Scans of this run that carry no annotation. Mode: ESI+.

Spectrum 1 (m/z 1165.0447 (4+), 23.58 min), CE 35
peak_mz,intensity
1103.407,93
1107.312,123
1108.082,97
1128.964,133
1131.518,300
1135.861,443
1400.858,74
1419.923,163
1420.574,79
1432.251,82
1438.520,280
1470.661,218
1471.629,144
1476.458,999
1477.234,872
1508.309,123
1514.045,475
1514.835,262

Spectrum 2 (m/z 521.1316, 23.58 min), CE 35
peak_mz,intensity
152.995,39
195.083,26
273.067,999
297.164,55
315.180,86
339.122,51
381.173,63
383.023,24
485.111,59
503.100,144

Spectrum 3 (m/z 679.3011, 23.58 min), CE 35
peak_mz,intensity
315.143,22
337.155,21
401.201,50
464.257,167
490.139,156
508.163,74
522.145,340
587.231,26
603.292,40
611.269,62
619.159,39
629.241,139
643.170,88
647.171,999
661.206,33

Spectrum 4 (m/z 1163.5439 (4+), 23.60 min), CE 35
peak_mz,intensity
1102.783,97
1107.073,137
1126.652,99
1128.069,139
1130.940,319
1135.450,458
1400.378,112
1419.559,218
1432.438,152
1438.145,273
1457.483,181
1464.229,137
1470.451,245
1476.043,999
1476.722,519
1501.493,78
1507.533,170
1513.618,898

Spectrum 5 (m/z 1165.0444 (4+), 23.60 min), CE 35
peak_mz,intensity
1108.007,115
1124.578,85
1128.897,187
1131.512,133
1135.864,421
1400.804,62
1432.835,94
1438.179,124
1438.873,97
1458.679,106
1470.517,94
1471.317,100
1476.040,173
1476.924,999
1477.605,193
1508.303,195
1514.126,616
1514.926,147

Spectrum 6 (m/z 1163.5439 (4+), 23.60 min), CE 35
peak_mz,intensity
1045.810,110
1062.845,107
1073.623,75
1093.722,131
1102.818,245
1107.221,167
1134.893,180
1138.921,85
1393.971,175
1412.964,116
1431.053,102
1437.364,137
1475.398,999
1476.109,191
1500.977,186
1507.310,83
1512.767,600
1516.251,115

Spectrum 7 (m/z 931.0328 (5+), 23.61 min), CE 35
peak_mz,intensity
904.736,109
908.362,208
1078.484,89
1094.150,125
1102.122,72
1102.724,142
1106.690,525
1107.465,143
1121.865,83
1123.082,149
1123.825,108
1126.288,126
1127.995,129
1130.716,737
1135.031,999
1135.674,437
1437.551,132
1475.166,80

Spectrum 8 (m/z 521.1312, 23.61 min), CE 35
peak_mz,intensity
152.972,40
195.034,33
273.111,999
297.199,50
315.066,79
339.148,41
381.071,64
383.085,24
485.182,56
503.023,141

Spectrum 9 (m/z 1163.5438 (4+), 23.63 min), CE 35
peak_mz,intensity
1074.410,58
1107.218,142
1124.246,58
1128.059,93
1130.853,178
1135.318,255
1418.950,54
1419.834,59
1424.002,54
1432.162,67
1437.513,65
1438.160,84
1469.598,128
1475.744,999
1476.584,189
1507.425,80
1513.108,326
1513.780,223

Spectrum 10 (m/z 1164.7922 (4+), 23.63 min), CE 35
peak_mz,intensity
1102.785,66
1107.618,86
1124.080,67
1128.847,78
1131.448,200
1135.484,141
1136.180,105
1419.661,96
1427.272,57
1438.445,273
1457.609,54
1470.380,137
1471.010,127
1476.072,299
1476.780,999
1507.901,73
1513.798,352
1514.539,227

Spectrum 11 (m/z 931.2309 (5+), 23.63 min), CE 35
peak_mz,intensity
885.709,53
904.567,55
908.282,97
1078.586,47
1098.115,53
1099.894,71
1102.656,137
1106.907,399
1122.262,48
1123.224,97
1126.165,94
1130.677,400
1131.463,50
1135.022,999
1135.755,276
1138.569,96
1437.579,49
1475.170,82

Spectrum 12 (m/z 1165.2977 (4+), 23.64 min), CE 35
peak_mz,intensity
1103.523,50
1107.726,61
1127.238,115
1129.037,73
1131.493,146
1135.909,253
1136.834,36
1420.264,91
1438.738,213
1457.913,50
1465.098,43
1470.938,128
1471.891,66
1477.053,999
1508.147,54
1508.991,76
1514.283,368
1515.245,126

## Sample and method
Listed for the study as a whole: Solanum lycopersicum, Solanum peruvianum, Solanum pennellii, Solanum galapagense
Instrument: LTQ-FT (Thermo Fisher Scientific)
Sample: cultivar: LA1408; organism: Solanum galapagense; tissue: fruit
Project: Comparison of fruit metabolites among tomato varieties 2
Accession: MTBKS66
